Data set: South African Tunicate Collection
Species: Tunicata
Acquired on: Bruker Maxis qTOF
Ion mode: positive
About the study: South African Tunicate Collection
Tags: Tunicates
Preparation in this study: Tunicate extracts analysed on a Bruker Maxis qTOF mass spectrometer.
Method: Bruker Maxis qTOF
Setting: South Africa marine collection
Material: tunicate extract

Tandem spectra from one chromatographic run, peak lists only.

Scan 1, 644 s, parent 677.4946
677.4950[100%]; 239.0929[12%]; 674.4640[12%]; 675.4561[9%]; 221.0810[8%]; 335.2173[7%]; 365.1382[5%]; 294.1314[5%]; 422.2531[5%]; 184.0737[4%]; 502.3251[3%]; 153.1240[3%]; 211.0973[3%]; 337.1042[3%]; 303.1369[3%]; 312.1293[3%]; 540.7654[3%]; 240.0961[3%]; 422.2910[3%]; 262.1617[3%]; 129.0663[3%]; 237.0757[2%]; 156.0734[2%]; 166.0978[2%]; 674.5707[2%]; 165.0893[2%]; 193.0865[2%]; 279.1201[2%]; 507.3050[2%]; 673.6194[2%]; 332.1874[2%]; 392.2962[2%]; 579.5479[2%]; 663.4601[2%]; 271.1446[2%]; 505.2830[2%]

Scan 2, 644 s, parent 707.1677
707.1680[100%]; 184.0726[56%]; 371.1074[21%]; 445.1183[16%]; 357.0607[16%]; 704.5226[15%]; 337.1014[14%]; 282.0530[12%]; 705.5313[12%]; 449.1185[11%]; 446.1124[11%]; 287.0035[11%]; 355.0772[10%]; 147.0719[10%]; 595.3232[9%]; 223.0698[9%]; 285.0103[9%]; 447.1275[8%]; 333.1639[8%]; 98.9861[8%]; 341.0166[8%]; 372.1113[8%]; 387.1430[8%]; 394.3450[7%]; 374.1057[7%]; 577.3276[6%]; 224.0656[6%]; 300.0683[6%]; 301.0845[6%]; 692.5707[5%]; 703.4993[5%]; 356.0709[5%]; 414.2762[5%]; 227.0439[5%]

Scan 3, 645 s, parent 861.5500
415.1755[100%]; 471.2388[91%]; 527.3004[82%]; 749.4243[61%]; 693.3655[57%]; 637.2990[41%]; 694.3632[28%]; 750.4302[25%]; 528.3049[24%]; 163.1107[21%]; 416.1808[20%]; 675.3523[19%]; 219.1752[18%]; 472.2397[18%]; 731.4205[15%]; 581.2384[13%]; 732.4141[13%]; 861.5523[12%]; 676.3662[12%]; 583.3626[10%]; 564.2353[10%]; 267.1270[10%]; 858.5345[9%]; 149.0589[9%]; 620.2963[9%]; 638.3064[9%]; 563.2271[9%]; 619.2876[7%]; 184.0754[7%]; 751.4380[7%]; 844.5516[7%]; 321.1307[7%]; 473.2422[7%]; 164.1145[7%]; 859.5352[6%]; 639.3148[5%]

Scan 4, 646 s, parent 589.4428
589.4432[100%]; 421.2556[10%]; 195.0672[9%]; 213.0772[9%]; 185.0817[7%]; 463.3195[7%]; 337.1562[6%]; 587.4652[6%]; 333.1716[6%]; 479.2645[5%]; 338.1671[5%]; 587.3699[5%]; 587.4210[4%]; 533.3809[4%]; 167.0745[4%]; 288.1653[3%]; 186.0848[3%]; 177.0538[3%]; 481.2755[3%]; 587.1877[3%]; 193.0467[3%]; 139.0739[3%]; 269.1356[3%]; 399.2763[3%]; 287.1527[2%]; 367.1414[2%]; 112.0470[2%]; 229.0719[2%]; 199.0922[2%]

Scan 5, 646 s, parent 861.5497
527.3001[100%]; 471.2378[92%]; 749.4256[89%]; 415.1756[82%]; 693.3624[57%]; 416.1789[34%]; 528.3064[34%]; 637.3016[33%]; 750.4241[29%]; 472.2405[28%]; 694.3711[27%]; 861.5556[23%]; 675.3492[20%]; 163.1127[20%]; 619.2901[19%]; 731.4156[18%]; 219.1773[18%]; 581.2376[16%]; 638.3082[13%]; 563.2281[13%]; 529.3061[13%]; 583.3619[12%]; 732.4202[10%]; 149.0619[10%]; 584.3647[10%]; 695.3666[9%]; 751.4294[8%]; 858.5237[8%]; 639.3022[8%]; 582.2460[7%]; 267.1257[7%]; 733.4174[7%]; 843.5437[6%]; 805.4784[6%]; 787.4716[6%]; 676.3557[6%]

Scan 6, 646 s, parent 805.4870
184.0725[100%]; 527.2986[59%]; 415.1752[48%]; 471.2375[44%]; 731.4197[25%]; 693.3622[24%]; 149.0598[19%]; 472.2421[18%]; 416.1791[16%]; 749.4211[15%]; 732.4144[15%]; 581.2379[14%]; 563.2264[14%]; 163.1178[14%]; 528.3017[12%]; 564.2333[11%]; 745.4927[10%]; 268.2570[9%]; 529.3022[9%]; 638.4120[9%]; 637.2988[9%]; 750.4183[9%]; 582.2453[9%]; 236.2259[8%]; 417.1721[8%]; 166.0578[8%]; 219.1712[8%]; 473.2387[8%]; 640.6091[7%]; 583.2355[7%]; 623.5034[7%]; 694.3956[7%]; 249.1152[7%]; 802.6811[7%]; 231.1035[6%]; 290.1184[6%]

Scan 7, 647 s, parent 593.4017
590.4458[100%]; 591.3852[100%]; 593.4023[95%]; 591.4505[42%]; 213.0745[22%]; 589.4485[20%]; 479.2662[20%]; 165.0641[14%]; 149.0605[13%]; 195.0626[13%]; 249.1101[12%]; 533.3715[11%]; 211.0586[11%]; 310.3082[10%]; 418.2361[9%]; 307.1165[9%]; 481.2710[8%]; 194.0577[7%]; 184.0799[7%]; 591.5634[7%]; 281.3011[7%]; 151.0442[7%]; 227.1149[6%]; 420.1010[6%]; 308.1402[6%]; 311.3126[6%]; 193.0499[5%]; 294.1385[5%]; 578.5714[5%]; 337.1662[5%]; 531.3487[5%]; 322.2130[5%]; 367.1374[4%]; 419.2491[4%]

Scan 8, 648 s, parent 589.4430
589.4437[100%]; 213.0772[6%]; 367.1391[3%]; 212.0699[3%]; 211.0610[3%]; 193.0522[3%]; 335.2255[3%]; 111.0404[3%]; 399.2843[3%]; 419.2469[3%]; 464.3144[2%]; 479.2655[2%]; 195.0647[2%]; 587.5328[2%]; 270.1431[2%]; 240.0623[2%]; 268.1398[2%]; 307.1105[2%]; 391.2077[2%]; 569.4871[2%]; 282.2927[2%]; 311.0832[2%]; 121.0674[2%]; 187.1040[2%]; 156.0712[2%]; 337.1143[2%]; 337.1637[2%]; 586.4728[2%]; 463.2923[2%]; 420.2371[1%]; 127.0363[1%]; 184.0759[1%]; 531.3555[1%]; 532.3674[1%]; 142.0591[1%]; 167.0665[1%]

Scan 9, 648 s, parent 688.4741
251.0921[100%]; 688.4751[60%]; 205.0860[37%]; 269.1017[31%]; 233.0806[27%]; 631.4160[23%]; 519.2948[22%]; 686.4576[22%]; 325.1683[14%]; 187.0788[14%]; 252.0950[12%]; 576.3460[11%]; 234.1484[10%]; 579.3136[9%]; 184.0752[9%]; 223.0983[9%]; 177.0896[9%]; 459.2747[7%]; 572.3979[7%]; 516.3256[7%]; 574.3265[7%]; 571.3958[7%]; 307.1598[7%]; 189.0875[7%]; 207.1019[7%]; 520.2875[6%]; 632.4187[6%]; 407.1652[6%]; 633.4100[5%]; 575.3539[5%]; 460.2747[5%]; 685.4401[5%]; 577.3557[5%]; 396.2708[5%]; 437.2875[4%]; 629.4548[4%]

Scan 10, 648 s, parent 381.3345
381.3340[100%]; 107.0510[7%]; 126.1033[7%]; 194.0660[7%]; 164.1158[6%]; 209.0362[6%]; 379.3172[5%]; 363.3141[5%]

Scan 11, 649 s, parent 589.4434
589.4454[100%]; 211.0597[9%]; 193.0468[3%]; 463.3058[3%]; 147.0409[3%]; 335.2186[3%]; 199.0964[2%]; 479.2695[2%]; 127.0398[2%]; 186.0855[2%]; 367.1404[2%]; 464.3016[2%]; 112.0509[2%]; 111.0393[2%]; 419.2425[2%]; 149.0601[2%]; 377.1912[2%]; 337.1642[2%]; 156.0763[2%]; 587.4053[2%]; 391.2219[2%]; 391.2909[1%]; 142.0584[1%]; 222.9476[1%]; 215.1011[1%]; 503.3368[1%]; 117.0636[1%]; 227.2233[1%]; 206.1540[1%]; 212.0609[1%]; 309.1245[1%]; 171.0618[1%]; 334.2353[1%]; 335.2672[1%]; 480.2588[1%]; 378.2020[1%]

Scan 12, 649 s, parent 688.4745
251.0922[100%]; 688.4756[54%]; 269.1032[49%]; 631.4169[34%]; 233.0816[28%]; 205.0868[25%]; 308.1491[21%]; 325.1627[21%]; 187.0779[18%]; 223.0975[16%]; 686.4612[13%]; 576.3594[12%]; 459.2748[12%]; 252.0959[11%]; 519.2905[11%]; 632.4193[11%]; 215.0717[10%]; 407.1694[10%]; 520.2949[9%]; 460.2726[9%]; 516.3326[8%]; 571.4000[8%]; 189.0908[7%]; 262.1451[7%]; 628.4514[7%]; 159.0793[7%]; 307.1557[7%]; 403.2088[6%]; 579.3245[6%]; 580.3242[6%]; 347.1483[6%]; 177.0947[6%]; 309.1519[6%]; 133.1034[6%]; 234.0866[6%]; 216.1430[5%]

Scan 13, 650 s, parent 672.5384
672.5388[100%]; 251.0935[64%]; 233.0828[48%]; 325.1667[34%]; 269.1063[30%]; 210.0760[27%]; 529.3705[25%]; 177.1124[23%]; 186.0814[20%]; 669.4549[19%]; 247.2086[19%]; 669.4042[19%]; 670.4952[18%]; 655.5247[17%]; 326.1622[16%]; 177.0907[16%]; 294.1344[16%]; 383.2251[16%]; 656.5109[15%]; 133.0280[15%]; 234.0991[15%]; 335.2116[14%]; 529.9119[14%]; 281.1350[14%]; 207.1031[13%]; 253.0052[13%]; 670.3555[13%]; 252.0941[12%]; 669.5847[12%]; 165.0936[12%]; 652.0286[11%]; 135.1202[11%]; 381.2213[11%]; 121.0657[11%]; 270.1025[11%]; 187.0779[10%]

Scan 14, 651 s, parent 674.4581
674.4643[100%]; 672.5402[88%]; 529.3756[30%]; 121.0660[27%]; 294.1341[25%]; 245.2330[23%]; 184.0673[20%]; 511.2353[20%]; 265.1427[19%]; 208.1328[18%]; 84.1064[18%]; 293.1672[17%]; 303.1497[17%]; 369.1691[16%]; 672.6309[16%]; 337.1032[15%]; 194.1279[15%]; 671.4730[14%]; 671.4171[14%]; 177.1123[13%]; 421.2520[13%]; 169.0641[13%]; 361.2464[13%]; 224.1003[13%]; 270.1099[13%]; 441.3004[12%]; 186.0942[12%]; 656.5222[12%]; 164.1123[12%]; 237.1144[12%]; 252.0950[11%]; 519.3680[11%]; 671.3421[11%]; 156.0711[10%]; 200.1064[10%]; 165.0907[10%]

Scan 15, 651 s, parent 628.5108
628.5143[100%]; 485.3460[82%]; 612.4897[49%]; 611.4988[47%]; 359.2094[35%]; 133.0844[32%]; 488.3306[30%]; 432.2309[30%]; 547.3709[27%]; 200.1080[27%]; 516.3268[26%]; 179.1194[26%]; 351.3495[25%]; 136.0892[25%]; 265.1798[24%]; 315.1885[24%]; 185.1665[24%]; 542.2287[23%]; 165.0904[22%]; 171.0605[21%]; 184.1063[20%]; 121.0606[19%]; 544.3720[18%]; 119.0852[18%]; 355.1596[18%]; 625.6360[17%]; 626.9501[17%]; 543.3773[16%]

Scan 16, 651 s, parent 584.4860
225.0766[100%]; 441.3235[61%]; 281.1389[50%]; 179.0683[46%]; 581.3665[36%]; 411.2743[36%]; 463.3015[34%]; 582.4222[32%]; 584.4796[28%]; 151.0762[27%]; 467.3288[26%]; 152.0825[26%]; 282.1393[25%]; 582.3694[25%]; 397.2609[22%]; 318.7278[22%]; 363.8881[21%]; 226.0755[20%]; 131.0898[19%]; 315.1819[19%]; 434.7243[19%]; 150.0585[19%]; 155.0870[19%]; 582.9070[19%]; 147.0769[18%]; 337.1960[18%]; 197.0790[17%]; 316.1777[16%]; 568.4619[16%]; 442.3268[14%]; 199.1045[14%]; 313.2773[13%]; 337.1107[13%]; 197.0576[12%]; 567.4488[12%]; 581.5695[12%]

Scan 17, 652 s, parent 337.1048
337.1043[100%]; 335.1808[6%]; 143.0884[5%]; 321.3127[5%]; 177.1589[5%]; 256.2632[4%]; 293.1652[4%]; 335.2944[3%]; 320.2899[3%]

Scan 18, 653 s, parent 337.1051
337.1043[100%]; 321.3110[8%]; 335.2592[8%]; 335.2233[7%]; 293.1701[7%]; 335.2926[7%]; 293.2059[5%]; 224.1284[4%]; 335.1066[4%]; 335.1762[4%]; 303.2979[4%]

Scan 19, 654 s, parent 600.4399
225.0764[100%]; 411.2748[40%]; 207.0659[36%]; 433.2519[33%]; 299.1468[24%]; 493.2772[22%]; 523.4022[20%]; 545.3788[19%]; 189.0544[19%]; 179.0710[17%]; 281.1363[15%]; 151.0723[15%]; 161.0592[14%]; 197.0830[14%]; 489.3145[13%]; 467.3351[12%]; 226.0826[10%]; 378.1870[10%]; 321.1276[10%]; 133.0656[9%]; 393.2694[9%]; 300.1573[7%]; 381.1618[7%]; 490.3138[7%]; 283.1361[7%]; 163.0750[6%]; 315.2044[6%]; 192.1398[6%]; 585.4445[5%]; 135.1210[5%]; 473.8482[5%]; 581.4677[5%]; 597.6036[5%]; 231.9025[5%]; 109.1082[5%]; 208.0719[5%]

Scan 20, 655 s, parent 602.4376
225.0765[100%]; 207.0662[52%]; 602.4419[48%]; 545.3808[38%]; 433.2552[31%]; 179.0711[28%]; 493.2739[20%]; 411.2736[20%]; 600.4251[19%]; 161.0608[19%]; 299.1481[17%]; 546.3842[15%]; 189.0543[15%]; 321.1321[14%]; 226.0805[13%]; 197.0825[13%]; 434.2594[12%]; 133.0645[10%]; 377.1908[9%]; 490.3098[9%]; 523.4084[5%]; 162.0641[5%]; 148.0511[5%]; 412.2794[5%]; 281.1386[5%]; 524.3996[5%]; 263.1262[5%]; 489.3250[5%]; 208.0674[5%]; 165.0535[4%]; 491.3292[4%]; 337.2016[4%]; 151.0784[4%]; 190.0548[4%]; 494.2730[4%]; 163.0766[3%]

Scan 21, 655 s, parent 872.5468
872.5472[100%]; 813.5382[13%]; 390.1930[13%]; 870.6891[8%]; 391.1896[8%]; 317.1709[7%]; 605.3979[7%]; 814.5488[7%]; 752.5002[7%]; 184.0730[7%]; 326.1792[7%]; 700.4081[7%]; 310.2834[7%]; 372.1821[6%]; 344.1858[6%]; 578.9332[6%]; 756.4617[6%]; 812.5284[6%]; 418.2580[6%]; 464.2489[6%]; 760.4196[5%]; 253.0144[5%]; 336.1988[5%]; 761.4309[5%]; 248.1709[4%]; 869.5832[4%]; 507.3066[4%]; 299.1894[4%]; 446.2418[4%]; 355.1669[3%]; 753.5117[3%]; 345.1915[3%]; 581.3646[3%]; 870.5721[3%]

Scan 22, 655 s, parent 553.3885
553.3890[100%]; 550.6274[19%]; 407.9479[7%]; 551.3627[7%]; 186.1175[6%]; 252.2652[6%]; 493.3667[6%]; 129.0733[6%]; 358.3454[6%]; 184.0779[5%]; 300.2917[5%]; 550.4968[4%]

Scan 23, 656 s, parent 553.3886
553.3911[100%]; 551.3703[11%]; 551.6284[5%]; 527.6748[4%]; 135.1234[4%]; 421.8175[4%]; 296.2888[4%]; 309.7205[4%]; 551.5192[4%]; 270.2748[3%]; 550.6237[3%]; 389.2509[2%]

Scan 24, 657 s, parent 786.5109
786.5132[100%]; 346.1653[33%]; 726.4880[23%]; 300.1602[17%]; 184.0741[13%]; 328.1542[12%]; 364.1747[12%]; 727.5002[11%]; 318.1709[10%]; 347.1674[9%]; 282.1506[9%]; 614.3641[7%]; 420.2332[5%]; 674.3876[5%]; 301.1631[5%]; 615.3716[5%]; 670.4309[4%]; 272.1628[4%]; 254.1549[4%]; 365.1823[4%]; 168.0784[4%]; 666.4716[4%]; 185.0771[3%]; 329.1557[3%]; 554.3461[3%]; 555.3459[3%]; 348.1711[3%]; 728.5180[3%]; 319.1786[3%]; 502.2296[3%]; 498.2957[3%]; 616.3705[3%]; 364.2215[2%]; 421.2468[2%]; 442.2205[2%]; 255.1506[2%]

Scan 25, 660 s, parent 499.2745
499.2744[100%]; 199.0589[11%]; 497.3436[11%]; 149.1438[8%]; 247.1488[8%]; 439.3192[8%]; 119.9254[8%]; 163.0425[8%]; 152.0578[7%]; 255.1216[7%]; 153.0538[6%]; 181.0508[6%]; 486.2769[6%]; 496.3150[6%]; 479.2780[6%]; 211.1270[5%]; 497.2404[5%]

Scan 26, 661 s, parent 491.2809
472.2546[100%]; 474.2541[72%]; 475.2600[26%]; 473.2613[19%]; 365.1750[16%]; 491.2779[11%]; 168.0784[11%]; 489.2867[11%]; 417.3362[9%]; 488.3317[9%]; 223.9912[9%]; 327.1403[9%]; 448.9367[9%]; 182.0965[9%]; 309.0995[8%]; 431.8178[8%]; 404.1125[8%]; 421.2399[8%]; 476.2589[8%]; 212.1503[8%]; 224.1545[8%]; 169.0865[6%]; 238.9997[6%]; 488.8249[6%]; 378.3075[5%]; 262.0196[5%]; 409.2017[5%]

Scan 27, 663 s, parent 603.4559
603.4617[100%]; 601.4589[13%]; 186.0861[10%]; 455.3327[9%]; 177.0881[9%]; 367.3386[9%]; 600.4258[8%]; 490.3151[8%]; 431.6861[7%]; 593.4265[7%]; 221.9864[7%]; 601.3900[6%]; 295.1823[6%]; 161.0616[5%]; 111.0408[5%]; 493.2767[5%]; 520.3710[5%]

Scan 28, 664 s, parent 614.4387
614.4395[100%]; 502.3140[29%]; 503.3174[19%]; 390.1893[15%]; 391.1965[7%]; 428.2376[5%]; 446.2514[4%]; 300.2872[4%]; 372.1773[4%]; 612.5990[3%]; 558.3746[3%]; 608.5543[3%]; 316.1173[3%]; 241.8869[3%]; 248.1659[3%]; 282.2744[3%]; 330.1833[3%]; 256.1207[3%]; 447.2584[2%]; 335.2227[2%]; 611.5973[2%]; 337.1035[2%]; 611.4259[2%]; 605.9744[2%]; 373.1828[2%]; 587.4436[2%]; 205.1351[2%]; 472.3568[2%]; 612.8918[2%]

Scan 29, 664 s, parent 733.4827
733.4861[100%]; 184.0738[24%]; 673.4604[19%]; 561.3324[18%]; 730.5794[14%]; 562.3405[13%]; 731.5623[12%]; 621.3616[11%]; 674.4648[9%]; 449.2083[8%]; 450.2219[7%]; 731.4739[7%]; 110.1097[6%]; 230.1100[6%]; 587.4142[6%]; 605.6631[6%]; 200.1444[6%]; 451.4051[6%]; 243.1102[6%]; 643.9568[6%]; 421.2227[6%]; 524.9279[6%]; 730.5178[6%]; 279.0843[5%]; 261.0793[4%]; 417.3044[4%]; 185.0826[4%]; 543.3262[4%]; 319.2141[4%]

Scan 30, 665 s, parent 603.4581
603.4580[100%]; 600.4403[9%]; 601.4504[9%]; 207.0699[8%]; 601.4637[8%]; 199.1010[7%]; 490.3185[7%]; 337.1035[6%]; 177.0924[5%]; 378.1925[5%]; 517.3540[5%]; 238.2157[4%]; 600.5035[4%]

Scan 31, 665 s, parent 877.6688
877.6749[100%]; 874.5864[17%]; 813.5424[9%]; 581.4573[8%]; 814.5576[8%]; 309.2795[8%]; 873.6988[8%]; 340.1263[8%]; 873.5949[7%]; 875.5792[7%]; 874.0873[6%]; 875.0853[5%]

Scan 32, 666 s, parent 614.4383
614.4388[100%]; 502.3152[39%]; 390.1884[12%]; 503.3187[10%]; 391.1892[4%]; 372.1817[4%]; 446.2549[3%]; 428.2473[2%]; 559.3799[2%]; 316.1139[2%]; 373.1943[2%]; 357.0760[1%]; 167.0795[1%]; 558.3724[1%]

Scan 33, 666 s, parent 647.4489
647.4498[100%]; 535.3215[16%]; 423.1982[7%]; 645.4919[6%]; 424.2026[5%]; 337.1053[5%]; 536.3278[5%]; 311.0729[4%]; 405.1872[4%]; 517.3090[3%]; 537.3273[2%]; 202.1442[2%]; 334.2831[2%]; 643.5935[2%]; 135.1164[2%]; 241.9333[2%]; 254.1108[2%]; 293.0597[1%]; 347.1748[1%]; 630.6146[1%]; 233.1739[1%]; 425.2024[1%]; 338.1079[1%]; 518.3281[1%]

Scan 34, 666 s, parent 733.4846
733.4862[100%]; 184.0736[65%]; 673.4623[26%]; 730.5386[19%]; 621.3610[14%]; 561.3424[13%]; 669.4282[13%]; 449.2209[12%]; 731.5218[11%]; 622.3731[9%]; 730.5592[9%]; 601.5344[9%]; 554.4575[8%]; 674.4567[8%]; 374.2876[8%]; 240.1456[8%]; 599.4680[8%]; 618.4160[8%]; 297.1072[8%]; 729.5101[7%]; 450.2335[6%]; 623.4064[6%]; 562.3417[6%]; 603.3428[6%]; 185.0774[6%]; 466.2965[6%]; 124.9991[5%]; 207.1006[5%]; 731.6436[5%]

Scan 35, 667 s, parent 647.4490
647.4526[100%]; 535.3231[16%]; 423.1987[13%]; 536.3312[8%]; 405.1803[6%]; 337.1047[5%]; 645.4862[4%]; 293.0591[4%]; 424.2058[4%]; 517.3086[3%]; 287.1521[3%]; 537.3506[3%]; 538.3315[3%]; 338.1107[3%]; 311.0750[3%]; 184.9039[2%]; 349.2760[2%]; 461.4068[2%]; 591.4849[2%]; 139.1172[2%]; 387.3273[2%]; 605.4285[2%]; 645.4443[2%]; 294.0672[2%]; 441.2823[2%]; 171.0671[2%]; 381.2000[2%]; 507.3194[2%]; 171.1244[2%]; 262.1385[1%]; 442.2902[1%]

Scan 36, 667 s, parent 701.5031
701.5039[100%]; 184.0711[19%]; 640.4595[11%]; 589.3786[11%]; 274.1419[11%]; 282.2862[10%]; 459.3202[9%]; 460.3228[9%]; 431.2460[9%]; 376.1718[8%]; 528.3232[7%]; 533.1849[7%]; 184.1178[7%]; 699.4228[7%]; 385.2907[6%]; 302.1394[5%]; 545.3987[5%]; 256.1363[5%]; 444.3078[5%]; 460.2352[5%]; 503.4011[5%]; 698.4883[5%]; 487.3201[5%]; 591.3823[5%]; 699.5500[5%]; 488.2985[5%]; 699.6277[4%]

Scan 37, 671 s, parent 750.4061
709.3813[100%]; 711.3819[49%]; 710.3849[40%]; 712.3831[17%]; 713.3845[4%]; 693.3502[3%]

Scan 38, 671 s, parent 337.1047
337.1057[100%]; 335.3311[48%]; 153.1284[4%]; 335.1556[4%]; 209.1907[4%]; 321.3230[4%]; 110.1203[4%]; 317.2488[4%]; 93.0719[3%]; 335.2514[3%]; 335.1795[3%]; 181.1581[3%]; 293.1748[3%]; 121.1011[2%]

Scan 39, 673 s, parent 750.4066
709.3818[100%]; 711.3806[47%]; 710.3840[38%]; 712.3822[18%]; 693.3474[4%]

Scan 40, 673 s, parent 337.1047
337.1055[100%]; 335.3326[26%]; 335.2942[5%]; 252.8781[4%]; 321.3150[3%]; 334.1730[3%]; 293.1755[3%]; 335.1626[3%]
